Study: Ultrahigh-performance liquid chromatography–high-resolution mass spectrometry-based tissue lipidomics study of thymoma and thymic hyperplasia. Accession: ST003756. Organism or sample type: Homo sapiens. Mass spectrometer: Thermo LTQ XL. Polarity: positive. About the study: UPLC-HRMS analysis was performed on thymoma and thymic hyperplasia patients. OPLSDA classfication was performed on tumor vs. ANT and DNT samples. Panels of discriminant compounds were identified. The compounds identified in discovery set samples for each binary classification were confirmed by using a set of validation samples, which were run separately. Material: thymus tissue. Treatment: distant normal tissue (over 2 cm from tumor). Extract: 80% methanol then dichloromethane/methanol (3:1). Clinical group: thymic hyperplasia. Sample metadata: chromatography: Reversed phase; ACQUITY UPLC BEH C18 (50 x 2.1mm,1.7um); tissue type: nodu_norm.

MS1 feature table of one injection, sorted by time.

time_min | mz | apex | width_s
0.80 | 318.240 | 4.9e4 | 5
0.80 | 449.286 | 4.1e4 | 5
0.80 | 324.216 | 2.8e4 | 5
0.80 | 458.320 | 2.2e4 | 5
0.80 | 270.243 | 2.2e4 | 7
0.80 | 334.214 | 2.2e4 | 5
0.80 | 493.312 | 2.0e4 | 5
0.80 | 434.168 | 2.0e4 | 5
0.80 | 484.383 | 2.0e4 | 5
0.80 | 411.093 | 1.8e4 | 4
0.80 | 317.114 | 1.7e4 | 5
0.80 | 616.226 | 1.6e4 | 8
0.80 | 509.285 | 1.6e4 | 5
0.80 | 392.314 | 1.4e4 | 5
0.80 | 528.408 | 1.4e4 | 5
0.80 | 553.311 | 1.1e4 | 5
0.80 | 537.338 | 9.4e3 | 5
0.80 | 319.274 | 8.4e3 | 5
0.80 | 674.501 | 8.2e3 | 5
0.80 | 597.337 | 8.2e3 | 4
0.80 | 380.336 | 8.1e3 | 4
0.80 | 340.284 | 6.6e3 | 4
0.81 | 428.336 | 5.1e4 | 4
0.81 | 407.136 | 4.5e4 | 5
0.81 | 568.338 | 4.5e4 | 5
0.81 | 1159.507 | 4.4e4 | 5
0.81 | 472.362 | 3.7e4 | 5
0.81 | 384.310 | 3.6e4 | 5
0.81 | 427.066 | 3.5e4 | 5
0.81 | 408.134 | 3.4e4 | 5
0.81 | 405.260 | 3.4e4 | 5
0.81 | 631.160 | 3.3e4 | 11
0.81 | 548.273 | 3.2e4 | 4
0.81 | 632.168 | 3.0e4 | 12
0.81 | 1141.460 | 2.8e4 | 4
0.81 | 465.260 | 2.8e4 | 5
0.81 | 468.307 | 2.3e4 | 5
0.81 | 522.281 | 2.1e4 | 6
0.81 | 440.357 | 1.9e4 | 6
0.81 | 396.330 | 1.9e4 | 6
0.81 | 325.321 | 1.7e4 | 5
0.81 | 421.234 | 1.5e4 | 5
0.81 | 354.336 | 1.3e4 | 5
0.81 | 297.082 | 1.3e4 | 5
0.81 | 322.273 | 1.2e4 | 7
0.81 | 630.189 | 9.8e3 | 5
0.81 | 316.320 | 7.7e3 | 5
0.83 | 494.323 | 6.3e4 | 6
0.83 | 1027.574 | 4.3e4 | 5
0.83 | 743.431 | 3.4e4 | 5
0.83 | 502.253 | 2.7e4 | 5
0.83 | 650.134 | 2.4e4 | 5
0.83 | 787.456 | 2.3e4 | 6
0.83 | 352.305 | 1.9e4 | 6
0.83 | 540.246 | 1.7e4 | 6
0.83 | 572.253 | 1.6e4 | 5
0.83 | 566.319 | 1.3e4 | 5
0.83 | 727.458 | 1.2e4 | 5
0.83 | 392.106 | 7.6e3 | 4
0.84 | 655.379 | 5.9e4 | 5
0.84 | 452.276 | 5.4e4 | 6
0.84 | 699.405 | 4.5e4 | 5
0.84 | 1045.622 | 3.3e4 | 5
0.84 | 424.341 | 3.2e4 | 5
0.84 | 196.814 | 3.1e4 | 7
0.84 | 503.276 | 2.6e4 | 7
0.84 | 639.405 | 2.3e4 | 5
0.84 | 418.387 | 2.1e4 | 5
0.84 | 284.295 | 1.9e4 | 5
0.84 | 308.279 | 1.6e4 | 11
0.84 | 595.378 | 1.6e4 | 5
0.84 | 831.483 | 1.6e4 | 7
0.84 | 542.425 | 1.4e4 | 4
0.84 | 390.320 | 9.9e3 | 5
0.84 | 361.273 | 9.4e3 | 5
0.84 | 315.225 | 8.6e3 | 18
0.84 | 198.686 | 6.5e3 | 12
0.86 | 1093.459 | 6.9e4 | 6
0.86 | 570.353 | 6.0e4 | 7
0.86 | 611.353 | 5.8e4 | 5
0.86 | 542.320 | 4.2e4 | 7
0.86 | 567.327 | 4.0e4 | 5
0.86 | 1029.590 | 3.1e4 | 5
0.86 | 551.354 | 3.0e4 | 5
0.86 | 198.693 | 1.9e4 | 10
0.86 | 130.086 | 1.8e4 | 10
0.86 | 1001.558 | 1.7e4 | 5
0.86 | 478.332 | 1.7e4 | 6
0.86 | 478.351 | 1.7e4 | 5
0.86 | 558.293 | 1.6e4 | 6
0.86 | 125.574 | 1.6e4 | 5
0.86 | 1039.668 | 1.4e4 | 5
0.86 | 736.516 | 9.9e3 | 4
0.86 | 1115.445 | 8.6e3 | 8
0.86 | 1133.512 | 7.9e3 | 5
0.86 | 264.254 | 6.4e3 | 4
0.86 | 550.289 | 5.5e3 | 5
0.86 | 1142.263 | 5.2e3 | 10
0.86 | 190.692 | 4.9e3 | 10
0.87 | 108.844 | 5.1e4 | 4
